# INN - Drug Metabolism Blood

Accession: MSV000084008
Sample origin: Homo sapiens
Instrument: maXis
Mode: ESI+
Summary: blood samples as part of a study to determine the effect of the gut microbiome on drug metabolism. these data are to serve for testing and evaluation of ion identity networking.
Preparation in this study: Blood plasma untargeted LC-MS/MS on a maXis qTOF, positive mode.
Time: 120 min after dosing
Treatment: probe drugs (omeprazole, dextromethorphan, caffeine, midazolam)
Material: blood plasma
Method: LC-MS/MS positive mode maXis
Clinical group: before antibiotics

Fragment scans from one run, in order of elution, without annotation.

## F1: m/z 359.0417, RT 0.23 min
359.0434, 999
269.0476, 195
96.9203, 90
301.0382, 66
255.0303, 54
204.0236, 41
98.9168, 35
315.0540, 34
226.0056, 31
199.9906, 30

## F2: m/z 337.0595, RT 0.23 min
337.0605, 999
204.0212, 139
96.9205, 95
80.9481, 89
247.0671, 69
175.0460, 58
203.0747, 52
203.0515, 45
82.9432, 41
156.8783, 38

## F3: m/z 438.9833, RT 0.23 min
403.0080, 999
381.0177, 173
80.9461, 112
196.8631, 103
206.8944, 95
198.8638, 89
382.0266, 78
140.9007, 74
404.0011, 71
82.9444, 50

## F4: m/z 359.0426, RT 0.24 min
359.0425, 999
269.0471, 237
301.0357, 104
204.0228, 87
199.9887, 78
257.0446, 50
315.0536, 43
255.0308, 42
132.0030, 23
270.0464, 18

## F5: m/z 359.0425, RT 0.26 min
359.0430, 999
269.0453, 197
301.0347, 69
199.9890, 58
204.0214, 51
315.0498, 49
257.0428, 45
255.0317, 42
302.0384, 21
271.0653, 21

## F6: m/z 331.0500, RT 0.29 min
331.0505, 999
287.0536, 206
269.0457, 129
243.0655, 98
225.0484, 91
305.0641, 79
195.0393, 48
212.0236, 45
271.0001, 45
150.9947, 42

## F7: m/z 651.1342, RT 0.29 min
315.0780, 999
359.0413, 705
651.1310, 444
316.0821, 135
360.0481, 87
403.0067, 65
337.0592, 41
438.9852, 39
472.9771, 31
317.0872, 30

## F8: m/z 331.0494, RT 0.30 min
331.0513, 999
287.0563, 269
305.0638, 156
261.0779, 115
225.0500, 102
203.0523, 100
207.0432, 92
269.0460, 81
243.0703, 71
80.9473, 55

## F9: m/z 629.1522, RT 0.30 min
337.0609, 999
338.0624, 121
315.0773, 108
629.1573, 68
203.0511, 47
339.0591, 28

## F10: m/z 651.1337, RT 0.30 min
315.0777, 999
359.0421, 772
651.1376, 264
316.0830, 106
403.0049, 91
269.0453, 83
360.0470, 74
317.0840, 42
361.0432, 39
337.0677, 35

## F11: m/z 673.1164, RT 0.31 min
673.1141, 999
337.0607, 595
315.0767, 428
381.0240, 335
418.9808, 79
454.9428, 72
359.0393, 59
203.0497, 56
316.0840, 56
382.0309, 52

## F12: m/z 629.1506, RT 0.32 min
337.0601, 999
338.0673, 152
315.0763, 135
629.1514, 97
204.0235, 30
203.0711, 26
403.0021, 23

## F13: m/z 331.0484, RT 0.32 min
331.0504, 999
287.0509, 258
243.0650, 148
181.0636, 97
305.0674, 95
225.0522, 92
282.0333, 60
189.9985, 54
150.9750, 47
245.0411, 46

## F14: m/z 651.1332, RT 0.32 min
315.0778, 999
359.0413, 559
651.1313, 270
316.0811, 142
403.0050, 87
360.0393, 44
269.0487, 35
375.0047, 33
203.0522, 30
337.0572, 26

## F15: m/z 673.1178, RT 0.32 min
673.1157, 999
315.0775, 738
337.0589, 559
381.0267, 210
456.9506, 127
454.9516, 123
316.0763, 90
418.9836, 78
203.0484, 75
331.0464, 73

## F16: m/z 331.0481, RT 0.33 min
331.0518, 999
305.0643, 285
225.0528, 192
287.0508, 173
261.0750, 84
244.0664, 67
269.0471, 67
201.0655, 65
243.0713, 62
213.0645, 60

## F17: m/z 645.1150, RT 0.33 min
353.0294, 999
315.0739, 274
645.1230, 237
355.0249, 111
381.0284, 100
388.0279, 78
112.8981, 72
354.0407, 72
611.0330, 72
468.9901, 67

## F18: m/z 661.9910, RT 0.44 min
659.9832, 999
375.0054, 224
315.0770, 163
622.0377, 147
364.7407, 135
465.0499, 118
176.0417, 109
301.1022, 109
478.9967, 102
614.9885, 102

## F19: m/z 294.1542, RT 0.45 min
160.0591, 999
132.0633, 406
161.0626, 112
114.0519, 70
276.1418, 61
247.0901, 43
230.1326, 29
134.0423, 28
248.0981, 21

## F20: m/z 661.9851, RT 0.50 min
659.9843, 999
622.0222, 175
315.0782, 140
337.0806, 123
366.9263, 104
450.9377, 101
427.8992, 94
346.0108, 88
639.6677, 88
399.9510, 84

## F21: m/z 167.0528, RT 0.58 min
120.0797, 999
84.9585, 692
167.0560, 627
125.9850, 365
143.9958, 171
162.0037, 103
121.0826, 86
120.9803, 60
130.9605, 53
131.0505, 51

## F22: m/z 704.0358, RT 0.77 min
644.0119, 999
645.0153, 119
80.9478, 67
643.9016, 47
582.0236, 46
366.7916, 44
585.6937, 42
535.8963, 35
493.0331, 32
648.9910, 32

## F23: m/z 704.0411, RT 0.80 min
644.0109, 999
645.0111, 185
584.7904, 33
308.9406, 30
430.4704, 30
643.6562, 27
143.0512, 26
84.0804, 25
384.8321, 23
468.6775, 21

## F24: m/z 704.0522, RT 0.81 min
644.0151, 999
645.0206, 135
80.9467, 60
643.9357, 52
288.9816, 42
435.9715, 39
643.7819, 35
647.6622, 35
213.9955, 34
425.7773, 33

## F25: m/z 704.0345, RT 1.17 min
644.0081, 999
645.0109, 139
310.8918, 68
414.8789, 56
221.9328, 45
684.7215, 38
602.0257, 36
476.8423, 35
384.8668, 31
540.8901, 30

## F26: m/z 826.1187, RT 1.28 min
622.0264, 999
188.0688, 261
644.0032, 166
205.1001, 152
325.0945, 115
540.0048, 100
617.0718, 95
716.9096, 92
724.7311, 92
817.8002, 92

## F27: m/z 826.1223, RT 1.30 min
622.0311, 999
188.0686, 284
205.0978, 229
623.0327, 222
644.0087, 110
185.9489, 108
203.0758, 87
311.9427, 85
170.0203, 78
681.9540, 76

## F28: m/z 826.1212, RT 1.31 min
622.0279, 999
205.0979, 426
623.0311, 153
188.0706, 140
206.0959, 134
622.9871, 113
159.0900, 90
553.8242, 90
748.4075, 71
645.0126, 67

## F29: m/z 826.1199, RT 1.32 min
622.0297, 999
205.0947, 340
623.0303, 186
188.0681, 96
643.9957, 81
206.0990, 80
118.0632, 61
695.0298, 55
186.9543, 52
189.0723, 49

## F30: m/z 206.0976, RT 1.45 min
188.0689, 999
146.0575, 289
189.0708, 151
159.0909, 49
118.0644, 42
144.0793, 41
170.0629, 28
147.0655, 24

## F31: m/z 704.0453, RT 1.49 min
644.0110, 999
645.0172, 158
646.0116, 59
84.0812, 40
499.0005, 37
250.0599, 36
379.7917, 34
646.9247, 34
216.9254, 32
642.5963, 32

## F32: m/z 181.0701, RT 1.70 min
181.0678, 999
139.9632, 122
156.9785, 103

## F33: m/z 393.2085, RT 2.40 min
393.2097, 999
290.9751, 131
190.0891, 122
340.0020, 115
270.9525, 106
348.0677, 103
351.1129, 97
285.1749, 91
292.8745, 91
381.0143, 78

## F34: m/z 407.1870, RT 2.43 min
407.1873, 999
288.2017, 226
349.1903, 101
382.1882, 101
345.9315, 96
187.0824, 80
105.8488, 75
226.9301, 73
368.0335, 67
271.1689, 65

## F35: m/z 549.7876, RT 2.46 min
549.7880, 999
324.1427, 157
540.7891, 133
110.0700, 119
296.1480, 110
159.0860, 77
325.1489, 64
138.0599, 58
276.9753, 56
481.2532, 49

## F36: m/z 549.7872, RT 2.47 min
549.7864, 999
110.0691, 462
296.1490, 141
324.1489, 103
327.1387, 103
430.0516, 81
157.0166, 79
242.1477, 79
394.9846, 79
135.0004, 75

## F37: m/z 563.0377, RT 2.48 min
293.0130, 999
314.9956, 291
294.0152, 265
479.8758, 125
259.1118, 114
196.0667, 105
292.8278, 105
560.7936, 105
354.9894, 102
311.0265, 93

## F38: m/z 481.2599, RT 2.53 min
481.2616, 999
363.9103, 64
380.8426, 56
380.9477, 52
439.0012, 46
342.8156, 44
360.8548, 44
328.9480, 43
409.2206, 41
291.8541, 37

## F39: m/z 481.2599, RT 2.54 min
481.2609, 999
245.1917, 131
235.0599, 119
158.9208, 113
306.9377, 110
419.8506, 110
399.0371, 107
82.9436, 104
217.1385, 104
356.8229, 104

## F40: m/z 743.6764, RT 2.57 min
743.6763, 999
680.3555, 118
737.9964, 90
737.6758, 76
240.1296, 70
681.3466, 65
497.1990, 61
738.6772, 59
498.1942, 50
648.6390, 49

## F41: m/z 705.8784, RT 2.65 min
644.0057, 999
645.0248, 184
704.3761, 155
487.8791, 97
505.9324, 84
686.7611, 84
594.6440, 80
325.2233, 77
510.7742, 77
463.9374, 75

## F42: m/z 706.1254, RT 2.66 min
644.0096, 999
645.0145, 212
644.0970, 89
630.1212, 83
517.7812, 67
542.1626, 67
611.1215, 67
542.9282, 63
554.3279, 63
574.7647, 63

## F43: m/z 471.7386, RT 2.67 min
86.0958, 999
132.0986, 457
245.1785, 219
201.1252, 122
409.9741, 122
212.0365, 113
291.1240, 111
385.1471, 102
419.0140, 100
220.8594, 91

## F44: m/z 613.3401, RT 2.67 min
613.3383, 999
611.1036, 148
435.0699, 131
439.0810, 101
436.0821, 73
537.1520, 66
441.0865, 64
453.0833, 62
274.9940, 49
355.1550, 48

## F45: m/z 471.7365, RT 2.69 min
397.1803, 999
86.1000, 959
392.9903, 959
453.3549, 675
216.9275, 648
430.2977, 648
452.1276, 635
435.1766, 621
213.9635, 554
313.1570, 540

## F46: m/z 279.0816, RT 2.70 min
279.0798, 999
261.0826, 263
262.0713, 195
219.1041, 110
231.9670, 80
236.9388, 70
237.1132, 68
176.8936, 65
213.9211, 53
202.0844, 48

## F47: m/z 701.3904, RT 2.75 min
644.0112, 999
701.3937, 324
645.0126, 139
605.8880, 89
266.9633, 65
694.7319, 61
482.8662, 59
509.0920, 59
652.9565, 58
83.0196, 56

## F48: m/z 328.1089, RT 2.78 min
313.0899, 999
221.1369, 323
280.1003, 315
285.9717, 307
120.0801, 283
180.0489, 260
184.0254, 252
296.1350, 236
200.8722, 220
294.1166, 212

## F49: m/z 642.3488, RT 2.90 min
412.2825, 999
141.0253, 613
288.9965, 546
430.2868, 546
267.2090, 506
553.8625, 493
298.9681, 453
358.7068, 426
580.7917, 426
319.2462, 400

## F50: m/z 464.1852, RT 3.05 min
288.1596, 999
289.1619, 291
203.0688, 212
138.0635, 112
343.9261, 105
316.9897, 84
84.0879, 82
156.0719, 82
462.0253, 82
363.6748, 79

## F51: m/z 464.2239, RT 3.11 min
297.1187, 999
288.1595, 525
289.1603, 492
298.1249, 244
175.0715, 226
190.0663, 221
166.0827, 184
404.7097, 179
278.0965, 170
302.1661, 166

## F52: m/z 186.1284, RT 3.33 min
163.1135, 999
145.1016, 366
186.1271, 258
181.1260, 214
89.0408, 205
83.0834, 142
127.0959, 87
75.0260, 78
128.0944, 47
125.0080, 44

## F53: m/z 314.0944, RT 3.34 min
314.0926, 999
255.1067, 199
282.1180, 187
281.1070, 158
254.8767, 138
219.9409, 127
185.0836, 121
177.0073, 109
200.8539, 98
220.0767, 98

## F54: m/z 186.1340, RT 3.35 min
163.1120, 999
127.0926, 496
181.1235, 286
164.1138, 200
135.9472, 122
103.0564, 112
145.1030, 98
139.0778, 86
126.0245, 79
147.1019, 79

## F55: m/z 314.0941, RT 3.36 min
314.0942, 999
284.0491, 82
196.1079, 66
275.1303, 64
269.9591, 62
312.2494, 62
166.0264, 58
297.0792, 50
297.1213, 48
141.9888, 42

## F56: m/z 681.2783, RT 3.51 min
299.1366, 999
429.1565, 608
300.1399, 369
430.1654, 203
393.1601, 122
681.2712, 111
327.0743, 83
522.7819, 83
274.9699, 81
429.1196, 77

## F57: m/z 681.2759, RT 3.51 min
429.1646, 999
299.1347, 903
430.1739, 248
300.1403, 208
681.2776, 183
536.6832, 104
679.2433, 87
283.1468, 85
280.9626, 83
286.1222, 83

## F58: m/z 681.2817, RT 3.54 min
429.1628, 999
299.1409, 501
649.2578, 207
300.1458, 151
152.0726, 142
430.1676, 95
548.8076, 88
337.1296, 86
632.2360, 86
255.1422, 84

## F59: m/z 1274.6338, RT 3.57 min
1274.6321, 999
1254.0963, 242
1250.3695, 232
462.2089, 202
185.0867, 193
1237.9740, 173
1214.2446, 166
585.3007, 159
1079.3649, 159
1189.4347, 156

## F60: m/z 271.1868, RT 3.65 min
271.1868, 999
90.0915, 112
111.0107, 72
202.0555, 70
82.9442, 59
137.0031, 53
243.1463, 51
135.0377, 38

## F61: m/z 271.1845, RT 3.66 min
271.1857, 999
201.0549, 319
98.0577, 112
135.0368, 95
255.1571, 63
186.9181, 59
195.1374, 57
232.9665, 55
171.0435, 51
173.0592, 47

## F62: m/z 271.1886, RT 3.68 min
271.1914, 999
201.0501, 696
135.0451, 418
241.2172, 206
259.9930, 188
256.2599, 121

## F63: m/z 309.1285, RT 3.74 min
309.1302, 999
307.1934, 119
268.1721, 90
193.0792, 84
288.9399, 67
227.0663, 65
162.9966, 54
260.9331, 54
226.9696, 52
289.1888, 52

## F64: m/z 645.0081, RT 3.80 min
645.0165, 999
443.0996, 796
250.8046, 778
324.1078, 576
556.8784, 576
524.0359, 558
298.8095, 542
495.8355, 542
133.9709, 525
315.0686, 525

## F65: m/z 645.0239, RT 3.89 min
645.0269, 999
579.0340, 975
592.1862, 880
597.7435, 880
548.7075, 833
284.9601, 761
496.8597, 713
524.7411, 690
618.3566, 690
447.7227, 666

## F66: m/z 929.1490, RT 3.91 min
308.1262, 999
644.0062, 845
645.0060, 159
326.1369, 120
309.1198, 101
242.1458, 96
886.8116, 88
323.1336, 86
927.4894, 81
847.7957, 79

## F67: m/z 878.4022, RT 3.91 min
308.1242, 999
309.1286, 208
593.2638, 127
326.1321, 114
594.2693, 60
327.1422, 40

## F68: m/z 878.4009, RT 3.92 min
308.1236, 999
593.2622, 260
309.1258, 206
326.1335, 116
594.2637, 95
327.1302, 38
595.2686, 36
310.1296, 29

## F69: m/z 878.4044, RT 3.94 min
308.1225, 999
309.1264, 193
593.2593, 131
594.2702, 109
326.1317, 67
659.0032, 39
308.0808, 35
310.1241, 32
327.1258, 31
595.2856, 27

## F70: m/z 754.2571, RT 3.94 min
584.2607, 999
299.1365, 853
450.1151, 659
585.2649, 411
300.1416, 235
286.1304, 233
329.0911, 206
468.1213, 182
737.2510, 160
586.2709, 133

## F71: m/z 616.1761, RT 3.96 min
616.1785, 999
227.9242, 205
393.9653, 160
540.0181, 153
465.1873, 140
288.9302, 133
557.1656, 124
254.9174, 117
458.1578, 114
496.9370, 114

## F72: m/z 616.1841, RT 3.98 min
616.1785, 999
557.1590, 285
299.1360, 258
331.9526, 250
297.1239, 222
200.0483, 180
174.9683, 176
413.9778, 152
392.0369, 148
329.9785, 144

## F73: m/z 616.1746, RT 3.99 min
616.1755, 999
557.1674, 250
309.9478, 231
226.9560, 227
458.0082, 197
405.3851, 185
545.8394, 182
558.1639, 178
269.9381, 155
291.9319, 151

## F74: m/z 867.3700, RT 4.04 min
453.1640, 999
454.1633, 226
863.6851, 180
437.1930, 123
455.1726, 118
768.8829, 110
652.7428, 105
864.8074, 100
437.8448, 87
698.0391, 87

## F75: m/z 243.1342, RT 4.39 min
243.1332, 999
152.1137, 161
202.1078, 85
182.1968, 82
234.1517, 55
217.1350, 49

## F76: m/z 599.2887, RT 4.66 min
313.1532, 999
314.1534, 279
299.1353, 148
339.2480, 96
267.2270, 79
365.8910, 79
285.1635, 70
314.9567, 70
397.0714, 70
471.0411, 70

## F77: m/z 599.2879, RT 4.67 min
313.1548, 999
314.1543, 289
285.1542, 107
241.1318, 77
505.7744, 63
194.9327, 61
571.7803, 60
198.8525, 58
302.1281, 55
475.0809, 53

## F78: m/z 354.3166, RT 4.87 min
331.3010, 999
313.2947, 282
131.0830, 250
77.0042, 207
295.2787, 154
161.1319, 122
275.2531, 117
117.0710, 114
332.2856, 111
95.0180, 102

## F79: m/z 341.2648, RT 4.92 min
341.2643, 999
241.2327, 112
213.0536, 110
287.2014, 92
323.2689, 83
297.2583, 77
231.0928, 66
155.1286, 55
80.9482, 53
196.8959, 53

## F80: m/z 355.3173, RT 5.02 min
331.3029, 999
314.2875, 309
313.2854, 222
99.0615, 189
113.0776, 180
349.3204, 153
353.2866, 126
117.0647, 120
253.2858, 120
332.2986, 120

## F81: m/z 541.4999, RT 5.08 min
541.4995, 999
485.1123, 154
273.1751, 145
448.5347, 145
403.7739, 130
309.1302, 127
271.2107, 121
522.2668, 115
245.2307, 112
436.2434, 109

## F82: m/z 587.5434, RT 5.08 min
587.5510, 999
301.1168, 537
299.1385, 398
300.1395, 311
501.7547, 136
210.8904, 115
413.2688, 112
389.2710, 103
527.2089, 100
419.2903, 97

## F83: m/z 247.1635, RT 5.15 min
124.0850, 999
148.0831, 179
247.1634, 174
221.1608, 128
206.1373, 125
185.8615, 112
185.1313, 107
223.0824, 102
165.1111, 77
150.0632, 72

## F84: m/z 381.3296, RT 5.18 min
381.3323, 999
322.8695, 122
111.0357, 95
179.0998, 89
359.8825, 74
296.8337, 68
379.3568, 68
379.1530, 60
364.3397, 56
379.2090, 54

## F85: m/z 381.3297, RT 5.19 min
381.3276, 999
261.0135, 82
284.1286, 79
379.1966, 66
269.0845, 62
239.2328, 57
362.3474, 55
295.1012, 53
127.0281, 42

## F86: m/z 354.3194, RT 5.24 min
331.3056, 999
354.3179, 410
313.2909, 383
113.0770, 301
295.2845, 221
129.0713, 170
332.3109, 162
314.2839, 148
350.3163, 148
111.1142, 143

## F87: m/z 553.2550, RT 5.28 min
553.2568, 999
550.6328, 257
551.6340, 102
444.9011, 100
427.2037, 76
176.0656, 72
179.1045, 70
548.9963, 67
378.3196, 63
424.1611, 63

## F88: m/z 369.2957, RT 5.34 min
369.2939, 999
97.0991, 192
181.1198, 122
161.1338, 114
244.0879, 102
192.9295, 96
324.9341, 96
123.0400, 93
351.3275, 73
367.3036, 70

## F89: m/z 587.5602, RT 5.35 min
163.0747, 999
326.9041, 999
342.2568, 946
395.8512, 893
228.1114, 815
300.1418, 815
400.7874, 815
177.1241, 762
207.9066, 762
218.9213, 762

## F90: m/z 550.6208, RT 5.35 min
289.9026, 999
547.3554, 922
145.0137, 788
513.2955, 730
160.9848, 711
83.0188, 672
114.0645, 672
216.9174, 653
346.7786, 596
140.0712, 576

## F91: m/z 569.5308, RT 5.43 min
569.5339, 999
551.5259, 68
553.5053, 30
283.2824, 21
117.0390, 21
552.5204, 20
317.2490, 20
314.2892, 18
566.6314, 16
533.0240, 15

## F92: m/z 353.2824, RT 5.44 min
331.3007, 999
313.2885, 274
351.2469, 128
295.2781, 117
147.0822, 99
332.3000, 87
77.0071, 82
331.1792, 79
120.0019, 66
237.0034, 65

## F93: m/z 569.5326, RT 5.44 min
569.5325, 999
551.5240, 39
299.2458, 24
311.3176, 20
566.5886, 20
317.2527, 18
239.2363, 16
552.5192, 16
566.5204, 14
567.4069, 13

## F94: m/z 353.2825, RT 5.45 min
331.3026, 999
313.2943, 332
332.3086, 195
117.0719, 181
147.0779, 149
245.2275, 141
75.0245, 120
248.0025, 96
131.0890, 91
349.3204, 91

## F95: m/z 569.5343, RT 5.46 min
569.5320, 999
310.3256, 145
566.5652, 145
283.2737, 118
327.3335, 115
551.4964, 107
251.1321, 103
318.2543, 97
567.3976, 94
509.0093, 88

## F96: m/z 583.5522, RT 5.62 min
299.1390, 999
583.5450, 850
525.3964, 792
385.0885, 517
317.9096, 482
385.2365, 482
526.4537, 413
581.2322, 413
227.9245, 402
328.3245, 390

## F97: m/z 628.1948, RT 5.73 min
371.1001, 999
355.0705, 929
356.0716, 382
223.0605, 355
372.1023, 254
331.1015, 244
445.1134, 234
359.0233, 225
357.0649, 177
429.0992, 172

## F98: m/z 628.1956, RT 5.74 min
371.1017, 999
355.0681, 970
223.0615, 687
331.0971, 533
356.0675, 470
372.0949, 281
429.0875, 279
332.1043, 277
357.0683, 232
343.1032, 221

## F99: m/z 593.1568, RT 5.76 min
591.4581, 999
307.2606, 915
355.0691, 533
589.5534, 286
357.0728, 229
356.0715, 207
577.4842, 182
299.0606, 155
590.5638, 152
590.4397, 140

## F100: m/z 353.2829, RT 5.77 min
353.2796, 999
331.3087, 156
313.2887, 93
155.1817, 56
278.1357, 55
99.0424, 50
211.0541, 50
351.1721, 49
94.0376, 43
129.0701, 43
